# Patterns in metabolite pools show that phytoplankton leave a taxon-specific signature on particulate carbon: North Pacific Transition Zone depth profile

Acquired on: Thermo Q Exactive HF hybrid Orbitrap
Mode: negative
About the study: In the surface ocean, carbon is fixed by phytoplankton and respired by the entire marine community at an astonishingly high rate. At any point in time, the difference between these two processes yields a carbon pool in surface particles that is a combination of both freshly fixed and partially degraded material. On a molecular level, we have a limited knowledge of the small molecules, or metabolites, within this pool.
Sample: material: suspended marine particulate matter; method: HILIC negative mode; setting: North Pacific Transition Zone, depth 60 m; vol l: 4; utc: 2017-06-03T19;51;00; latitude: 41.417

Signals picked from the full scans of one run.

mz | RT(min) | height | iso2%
114.919 | 11.11 | 8.9e5 | 9
136.862 | 11.12 | 6.9e5 | -
96.969 | 11.14 | 6.5e7 | 37
132.867 | 11.14 | 2.4e6 | -
134.864 | 11.14 | 1.8e6 | -
92.959 | 11.15 | 2.8e6 | -
124.006 | 11.17 | 4.1e6 | 5
80.916 | 11.18 | 1.7e6 | -
123.901 | 11.18 | 1.1e6 | -
94.956 | 11.20 | 1.1e6 | -
150.950 | 11.21 | 5.9e5 | -
78.918 | 11.23 | 1.5e6 | -
60.967 | 11.27 | 8.2e5 | -
145.061 | 11.44 | 7.0e5 | -
246.058 | 11.44 | 4.8e5 | -
60.008 | 11.46 | 1.6e6 | -
166.054 | 11.46 | 1.5e6 | -
114.935 | 11.47 | 7.5e5 | -
61.017 | 11.52 | 6.0e5 | -
60.983 | 11.59 | 6.1e5 | -
169.833 | 11.59 | 6.1e5 | -
167.836 | 11.59 | 5.3e5 | -
389.127 | 11.62 | 1.9e6 | -
353.150 | 11.64 | 2.2e6 | -
94.980 | 11.64 | 1.3e6 | -
106.040 | 11.65 | 4.0e6 | -
107.035 | 11.65 | 1.0e6 | -
132.056 | 11.65 | 6.3e5 | -
109.040 | 11.65 | 6.0e5 | -
391.123 | 11.65 | 5.9e5 | -
60.967 | 11.73 | 9.8e5 | -
61.017 | 11.74 | 4.7e5 | -
123.901 | 11.76 | 1.3e6 | -
60.983 | 11.83 | 6.8e5 | -
125.899 | 11.91 | 6.7e5 | -
60.983 | 11.93 | 6.1e5 | -
123.901 | 11.96 | 1.5e6 | -
132.983 | 12.00 | 1.2e6 | -
60.870 | 12.00 | 4.8e5 | -
80.916 | 12.03 | 1.3e6 | -
83.024 | 12.03 | 4.8e5 | -
60.967 | 12.05 | 9.6e5 | -
61.017 | 12.06 | 6.3e5 | -
61.017 | 12.08 | 6.1e5 | -
248.974 | 12.11 | 1.6e7 | -
110.925 | 12.11 | 1.9e6 | -
72.942 | 12.11 | 5.4e5 | -
70.945 | 12.11 | 4.9e5 | -
60.983 | 12.14 | 7.8e5 | -
123.901 | 12.20 | 1.4e6 | -
351.042 | 12.20 | 8.4e5 | -
165.019 | 12.21 | 1.1e6 | -
121.029 | 12.23 | 4.8e5 | -
109.040 | 12.24 | 5.4e5 | -
106.040 | 12.26 | 3.6e6 | -
107.035 | 12.26 | 1.0e6 | -
132.056 | 12.26 | 5.9e5 | -
145.051 | 12.26 | 5.1e5 | -
60.967 | 12.27 | 5.5e5 | -
60.983 | 12.32 | 7.7e5 | -
61.017 | 12.37 | 5.7e5 | -
61.017 | 12.40 | 7.2e5 | -
60.967 | 12.41 | 9.3e5 | -
146.045 | 12.44 | 2.6e6 | -
115.003 | 12.49 | 1.1e6 | -
389.127 | 12.49 | 9.1e5 | -
353.150 | 12.50 | 2.1e6 | -
60.983 | 12.52 | 7.7e5 | -
106.040 | 12.59 | 1.6e6 | -
60.967 | 12.61 | 6.9e5 | -
60.983 | 12.65 | 7.7e5 | -
134.981 | 12.67 | 4.9e5 | -
123.901 | 12.68 | 1.6e6 | -
132.867 | 12.70 | 9.2e5 | -
61.001 | 12.73 | 8.8e5 | -
107.035 | 12.74 | 7.6e5 | -
60.870 | 12.82 | 6.0e5 | -
60.870 | 12.97 | 5.1e5 | -
123.901 | 12.99 | 1.7e6 | -
60.967 | 12.99 | 6.5e5 | -
83.024 | 13.02 | 8.8e5 | -
106.040 | 13.09 | 2.4e6 | -
107.035 | 13.09 | 6.2e5 | -
60.870 | 13.09 | 5.9e5 | -
109.040 | 13.09 | 5.8e5 | -
121.043 | 13.20 | 4.7e6 | -
114.935 | 13.23 | 8.5e5 | -
117.018 | 13.23 | 7.8e5 | -
60.983 | 13.27 | 8.6e5 | -
60.967 | 13.29 | 1.1e6 | -
61.017 | 13.29 | 7.8e5 | -
348.870 | 13.33 | 5.4e5 | -
61.001 | 13.35 | 5.8e5 | -
123.901 | 13.36 | 1.7e6 | -
132.983 | 13.38 | 1.6e6 | -
171.015 | 13.41 | 4.8e5 | -
132.983 | 13.49 | 1.6e6 | -
83.024 | 13.52 | 7.7e5 | -
60.983 | 13.55 | 8.7e5 | -
106.040 | 13.67 | 2.3e6 | -
107.035 | 13.67 | 8.0e5 | -
132.056 | 13.67 | 5.5e5 | -
60.967 | 13.74 | 1.1e6 | -
60.983 | 13.74 | 8.8e5 | -
61.017 | 13.74 | 6.5e5 | -
62.996 | 13.77 | 6.2e6 | -
74.993 | 13.77 | 6.1e6 | -
133.984 | 13.77 | 4.9e5 | -
165.019 | 13.82 | 7.7e5 | -
132.983 | 13.91 | 1.8e6 | -
61.017 | 13.92 | 7.2e5 | -
133.013 | 13.92 | 5.3e5 | -
134.981 | 13.92 | 4.9e5 | -
60.967 | 13.94 | 1.0e6 | -
346.872 | 13.94 | 7.4e5 | -
106.040 | 13.98 | 1.7e6 | -
92.959 | 13.98 | 1.5e6 | -
107.035 | 13.98 | 6.8e5 | -
123.901 | 14.01 | 1.5e6 | -
60.870 | 14.03 | 5.9e5 | -
76.990 | 14.04 | 1.0e6 | -
102.988 | 14.07 | 5.5e5 | -
106.040 | 14.17 | 1.7e6 | -
75.993 | 14.17 | 9.7e5 | -
60.983 | 14.18 | 8.7e5 | -
123.901 | 14.21 | 1.3e6 | -
60.870 | 14.21 | 4.8e5 | -
90.970 | 14.26 | 9.9e5 | -
90.970 | 14.30 | 9.6e5 | -
60.967 | 14.35 | 9.7e5 | -
61.017 | 14.35 | 8.9e5 | -
171.991 | 14.45 | 1.3e6 | -
61.001 | 14.45 | 9.5e5 | -
106.040 | 14.47 | 1.9e6 | -
60.983 | 14.47 | 9.5e5 | -
114.935 | 14.48 | 1.2e6 | -
140.977 | 14.50 | 1.5e6 | -
330.843 | 14.51 | 1.9e6 | -
84.008 | 14.51 | 9.9e5 | -
95.983 | 14.51 | 9.3e5 | -
95.951 | 14.51 | 7.3e5 | -
317.861 | 14.51 | 6.4e5 | -
96.959 | 14.53 | 1.9e9 | 5
97.958 | 14.53 | 1.6e7 | -
390.863 | 14.53 | 1.5e6 | -
107.944 | 14.53 | 1.2e6 | -
80.964 | 14.53 | 1.1e6 | -
620.852 | 14.53 | 7.8e5 | -
534.767 | 14.53 | 6.4e5 | -
194.927 | 14.54 | 2.8e8 | 9
505.857 | 14.54 | 1.5e6 | -
198.919 | 14.54 | 6.7e5 | -
81.952 | 14.54 | 6.4e5 | -
314.865 | 14.56 | 2.9e7 | -
292.896 | 14.56 | 8.5e6 | -
316.861 | 14.56 | 7.0e6 | -
412.832 | 14.56 | 3.7e6 | 39
97.205 | 14.56 | 1.8e6 | -
96.714 | 14.56 | 1.7e6 | -
97.029 | 14.56 | 7.8e5 | -
735.846 | 14.56 | 5.8e5 | -
79.956 | 14.57 | 7.9e6 | -
195.927 | 14.57 | 4.7e6 | -
96.909 | 14.57 | 2.3e6 | -
97.009 | 14.57 | 1.5e6 | -
198.927 | 14.57 | 6.8e5 | -
339.905 | 14.57 | 5.9e5 | -
176.916 | 14.59 | 3.3e6 | -
407.890 | 14.59 | 9.3e5 | -
97.047 | 14.59 | 5.6e5 | -
315.865 | 14.60 | 4.4e6 | -
294.891 | 14.60 | 1.2e6 | -
100.959 | 14.60 | 7.4e5 | -
318.858 | 14.62 | 9.1e5 | -
625.794 | 14.62 | 8.0e5 | -
111.946 | 14.62 | 7.9e5 | -
527.827 | 14.62 | 5.2e5 | -
61.996 | 14.63 | 6.9e6 | -
532.769 | 14.63 | 1.1e6 | -
434.801 | 14.63 | 5.0e5 | -
254.871 | 14.65 | 6.5e5 | -
227.541 | 14.65 | 6.0e5 | -
96.889 | 14.65 | 5.4e5 | -
62.996 | 14.66 | 5.0e6 | -
642.821 | 14.66 | 8.6e5 | -
757.815 | 14.66 | 6.6e5 | -
60.983 | 14.68 | 7.8e5 | -
510.800 | 14.69 | 8.6e5 | -
96.888 | 14.69 | 6.9e5 | -
106.040 | 14.71 | 3.8e6 | -
176.997 | 14.71 | 1.1e6 | -
109.040 | 14.71 | 7.9e5 | -
216.909 | 14.72 | 1.5e6 | -
60.983 | 14.74 | 9.9e5 | -
97.030 | 14.74 | 5.3e5 | -
116.934 | 14.75 | 6.0e5 | -
97.958 | 14.80 | 1.1e7 | -
125.899 | 14.81 | 6.5e5 | -
61.001 | 14.83 | 8.9e5 | -
96.941 | 14.86 | 1.8e6 | -
96.714 | 14.87 | 1.4e6 | -
138.937 | 14.87 | 8.2e5 | -
61.115 | 14.87 | 7.8e5 | -
60.870 | 14.87 | 6.8e5 | -
217.898 | 14.89 | 9.1e5 | -
60.983 | 14.95 | 1.1e6 | -
61.001 | 15.02 | 9.9e5 | -
434.801 | 15.02 | 5.2e5 | -
60.870 | 15.05 | 4.9e5 | -
337.907 | 15.08 | 8.5e5 | -
97.010 | 15.08 | 5.2e5 | -
97.009 | 15.10 | 9.2e5 | -
216.897 | 15.11 | 5.8e6 | -
218.894 | 15.11 | 1.0e6 | -
61.017 | 15.11 | 6.8e5 | -
125.899 | 15.13 | 8.7e5 | -
96.977 | 15.14 | 7.2e5 | -
61.001 | 15.14 | 6.7e5 | -
123.901 | 15.16 | 1.7e6 | -
252.874 | 15.16 | 8.1e5 | -
156.903 | 15.16 | 5.3e5 | -
154.905 | 15.17 | 1.1e6 | -
103.998 | 15.19 | 8.5e5 | -
132.056 | 15.19 | 7.1e5 | -
164.934 | 15.19 | 5.5e5 | -
106.040 | 15.20 | 2.4e6 | -
107.035 | 15.20 | 9.2e5 | -
74.993 | 15.25 | 2.4e6 | -
137.940 | 15.25 | 1.0e6 | -
60.983 | 15.26 | 1.0e6 | -
106.040 | 15.31 | 2.3e6 | -
138.937 | 15.31 | 1.0e6 | -
136.939 | 15.32 | 8.0e6 | -
60.967 | 15.32 | 1.2e6 | -
61.017 | 15.32 | 1.2e6 | -
152.917 | 15.35 | 6.0e5 | -
60.967 | 15.38 | 1.1e6 | -
60.870 | 15.38 | 5.7e5 | -
118.941 | 15.41 | 5.6e5 | -
60.983 | 15.49 | 8.7e5 | -
106.040 | 15.52 | 2.6e6 | -
61.017 | 15.56 | 6.6e5 | -
60.983 | 15.58 | 9.2e5 | -
61.002 | 15.58 | 5.0e5 | -
123.901 | 15.59 | 1.5e6 | -
61.017 | 15.62 | 1.1e6 | -
60.967 | 15.62 | 1.1e6 | -
106.040 | 15.72 | 3.3e6 | -
107.035 | 15.72 | 1.1e6 | -
132.056 | 15.72 | 6.7e5 | -
92.959 | 15.73 | 8.4e5 | -
346.872 | 15.73 | 5.4e5 | -
60.983 | 15.76 | 1.0e6 | -
60.967 | 15.87 | 9.8e5 | -
61.017 | 15.88 | 1.0e6 | -
123.901 | 15.91 | 1.5e6 | -
98.955 | 15.93 | 2.3e6 | -
60.967 | 15.94 | 7.9e5 | -
60.870 | 15.99 | 6.0e5 | -
98.955 | 16.05 | 2.1e6 | -
60.870 | 16.11 | 5.0e5 | -
114.935 | 16.15 | 7.4e5 | -
90.970 | 16.17 | 1.1e6 | -
60.983 | 16.17 | 1.0e6 | -
61.002 | 16.17 | 5.9e5 | -
80.964 | 16.20 | 1.7e6 | -
98.955 | 16.23 | 1.8e6 | -
114.935 | 16.28 | 7.8e5 | -
106.040 | 16.34 | 4.4e6 | -
107.035 | 16.34 | 1.9e6 | -
109.040 | 16.34 | 1.3e6 | -
83.024 | 16.34 | 9.8e5 | -
132.056 | 16.34 | 9.6e5 | -
91.029 | 16.34 | 7.8e5 | -
166.054 | 16.34 | 7.8e5 | -
145.051 | 16.34 | 7.2e5 | -
131.036 | 16.34 | 5.7e5 | -
92.024 | 16.34 | 5.2e5 | -
148.051 | 16.34 | 4.8e5 | -
60.983 | 16.37 | 9.8e5 | -
114.935 | 16.38 | 7.4e5 | -
114.935 | 16.43 | 7.7e5 | -
60.870 | 16.56 | 7.0e5 | -
107.035 | 16.59 | 1.3e6 | -
60.982 | 16.65 | 9.4e5 | -
114.935 | 16.70 | 7.4e5 | -
132.056 | 16.76 | 5.9e5 | -
98.966 | 16.78 | 5.9e6 | -
116.928 | 16.78 | 1.1e6 | -
83.024 | 16.78 | 7.9e5 | -
102.988 | 16.85 | 5.4e5 | -
61.017 | 16.87 | 9.6e5 | -
60.983 | 16.88 | 1.0e6 | -
98.966 | 16.90 | 5.2e6 | -
60.983 | 16.96 | 8.7e5 | -
60.870 | 16.99 | 7.2e5 | -
61.017 | 17.03 | 1.1e6 | -
114.935 | 17.05 | 9.7e5 | -
132.983 | 17.06 | 1.6e6 | -
60.967 | 17.09 | 1.2e6 | -
125.899 | 17.09 | 6.2e5 | -
346.872 | 17.09 | 5.0e5 | -
98.966 | 17.11 | 5.8e6 | -
83.024 | 17.12 | 9.9e5 | -
92.024 | 17.12 | 5.2e5 | -
60.982 | 17.12 | 4.9e5 | -
106.040 | 17.14 | 4.2e6 | -
107.035 | 17.14 | 1.5e6 | -
109.040 | 17.14 | 1.1e6 | -
132.056 | 17.14 | 8.4e5 | -
145.051 | 17.14 | 5.7e5 | -
91.029 | 17.14 | 5.2e5 | -
60.983 | 17.22 | 1.0e6 | -
60.967 | 17.32 | 1.2e6 | -
60.983 | 17.38 | 1.0e6 | -
132.983 | 17.47 | 1.7e6 | -
60.967 | 17.53 | 1.7e6 | -
106.040 | 17.55 | 2.1e6 | -
61.017 | 17.55 | 1.4e6 | -
94.980 | 17.65 | 8.2e5 | -
60.870 | 17.72 | 6.1e5 | -
116.928 | 17.76 | 3.0e6 | -
106.040 | 17.78 | 2.8e6 | -
209.009 | 17.79 | 5.0e5 | -
60.008 | 17.81 | 2.1e6 | -
114.935 | 17.82 | 8.9e5 | -
132.056 | 17.88 | 5.8e5 | -
60.870 | 17.90 | 6.3e5 | -
98.955 | 17.99 | 5.8e5 | -
107.035 | 18.00 | 8.8e5 | -
98.966 | 18.05 | 3.1e6 | -
123.901 | 18.05 | 1.3e6 | -
60.967 | 18.06 | 1.3e6 | -
60.983 | 18.13 | 1.0e6 | -
60.870 | 18.13 | 6.6e5 | -
98.966 | 18.14 | 3.2e6 | -
145.051 | 18.19 | 5.1e5 | -
98.966 | 18.20 | 3.1e6 | -
61.017 | 18.25 | 1.2e6 | -
60.967 | 18.25 | 1.2e6 | -
132.983 | 18.29 | 1.7e6 | -
60.870 | 18.29 | 5.5e5 | -
60.983 | 18.32 | 9.2e5 | -
60.008 | 18.34 | 2.1e6 | -
114.935 | 18.35 | 8.2e5 | -
98.966 | 18.37 | 3.1e6 | -
60.983 | 18.43 | 9.9e5 | -
107.035 | 18.49 | 1.1e6 | -
60.982 | 18.53 | 7.0e5 | -
60.967 | 18.55 | 1.5e6 | -
125.899 | 18.60 | 5.3e5 | -
107.035 | 18.63 | 1.1e6 | -
60.870 | 18.63 | 5.6e5 | -
61.017 | 18.64 | 1.2e6 | -
132.983 | 18.75 | 2.0e6 | -
60.982 | 18.75 | 6.7e5 | -
123.901 | 18.79 | 1.3e6 | -
60.870 | 18.79 | 7.4e5 | -
61.115 | 18.79 | 7.3e5 | -
60.967 | 18.84 | 1.4e6 | -
60.983 | 18.84 | 1.2e6 | -
90.970 | 18.85 | 1.4e6 | -
60.983 | 18.93 | 1.0e6 | -
98.966 | 19.06 | 3.5e6 | -
109.040 | 19.14 | 9.3e5 | -
132.056 | 19.14 | 6.1e5 | -
61.017 | 19.14 | 6.0e5 | -
61.017 | 19.25 | 1.0e6 | -
106.040 | 19.32 | 2.8e6 | -
109.040 | 19.32 | 1.0e6 | -
60.983 | 19.35 | 1.2e6 | -
83.024 | 19.43 | 1.4e6 | -
68.013 | 19.43 | 5.6e5 | -
102.988 | 19.49 | 7.6e5 | -
60.983 | 19.50 | 1.1e6 | -
61.002 | 19.52 | 6.6e5 | -
60.967 | 19.55 | 1.3e6 | -
61.017 | 19.60 | 5.8e5 | -
60.008 | 19.61 | 2.2e6 | -
132.983 | 19.63 | 1.9e6 | -
60.982 | 19.63 | 9.9e5 | -
60.983 | 19.79 | 1.1e6 | -
61.002 | 19.79 | 4.8e5 | -
60.967 | 19.81 | 1.5e6 | -
132.983 | 19.82 | 2.2e6 | -
61.017 | 19.82 | 1.3e6 | -
106.040 | 19.85 | 4.8e6 | -
107.035 | 19.85 | 1.8e6 | -
83.024 | 19.85 | 1.0e6 | -
145.051 | 19.85 | 7.7e5 | -
131.035 | 19.85 | 6.7e5 | -
122.035 | 19.85 | 5.5e5 | -
60.870 | 19.85 | 5.4e5 | -
92.024 | 19.85 | 4.9e5 | -
60.870 | 19.93 | 5.5e5 | -
60.983 | 19.99 | 9.6e5 | -
61.001 | 20.02 | 1.2e6 | -
60.982 | 20.05 | 1.1e6 | -
60.967 | 20.13 | 1.3e6 | -
61.017 | 20.13 | 7.9e5 | -
